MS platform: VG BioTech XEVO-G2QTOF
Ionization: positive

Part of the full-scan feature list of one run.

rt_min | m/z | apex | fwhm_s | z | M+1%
4.03 | 308.089 | 1.1e2 | 2 | - | -
4.03 | 733.724 | 2.6e2 | 2 | - | -
4.03 | 171.151 | 1.5e2 | 1 | - | -
4.03 | 199.133 | 1.3e2 | 2 | - | -
4.03 | 179.107 | 1.2e2 | 7 | - | -
4.04 | 573.276 | 3.6e2 | 1 | - | -
4.04 | 112.017 | 3.6e2 | 2 | - | -
4.04 | 837.316 | 2.4e2 | 1 | - | -
4.04 | 857.344 | 1.7e2 | 4 | - | -
4.04 | 917.398 | 1.7e2 | 1 | - | -
4.04 | 110.523 | 1.4e2 | 1 | - | -
4.04 | 339.141 | 1.2e2 | 1 | - | -
4.04 | 195.139 | 1.4e2 | 2 | - | -
4.04 | 111.988 | 1.3e2 | 2 | - | -
4.04 | 102.011 | 1.2e2 | 11 | - | -
4.04 | 147.042 | 2.2e2 | 1 | - | -
4.04 | 184.984 | 1.8e2 | 11 | - | -
4.04 | 177.054 | 1.6e2 | 2 | - | -
4.04 | 355.105 | 1.6e2 | 5 | - | -
4.04 | 153.129 | 1.3e2 | 11 | - | -
4.05 | 141.957 | 1.7e2 | 6 | - | -
4.05 | 147.931 | 1.4e2 | 5 | - | -
4.05 | 778.252 | 1.2e2 | 2 | - | -
4.05 | 582.154 | 2.3e2 | 3 | - | -
4.05 | 130.049 | 1.6e2 | 10 | - | -
4.05 | 838.297 | 1.5e2 | 4 | - | -
4.05 | 111.982 | 1.3e2 | 1 | - | -
4.05 | 734.324 | 1.1e2 | 2 | - | -
4.06 | 158.000 | 3.4e2 | 5 | - | -
4.06 | 169.978 | 3.2e2 | 10 | - | -
4.06 | 227.182 | 3.2e2 | 3 | - | -
4.06 | 183.100 | 1.8e2 | 7 | - | -
4.07 | 503.054 | 3.8e2 | 4 | - | -
4.10 | 779.275 | 1.7e2 | 3 | - | -
4.10 | 156.966 | 1.6e2 | 6 | - | -
4.11 | 209.157 | 2.6e2 | 5 | - | -
4.12 | 447.099 | 3.6e2 | 5 | - | -
4.12 | 133.102 | 2.1e2 | 7 | - | -
4.14 | 544.057 | 1.6e2 | 6 | - | -
4.14 | 950.120 | 1.6e2 | 4 | - | -
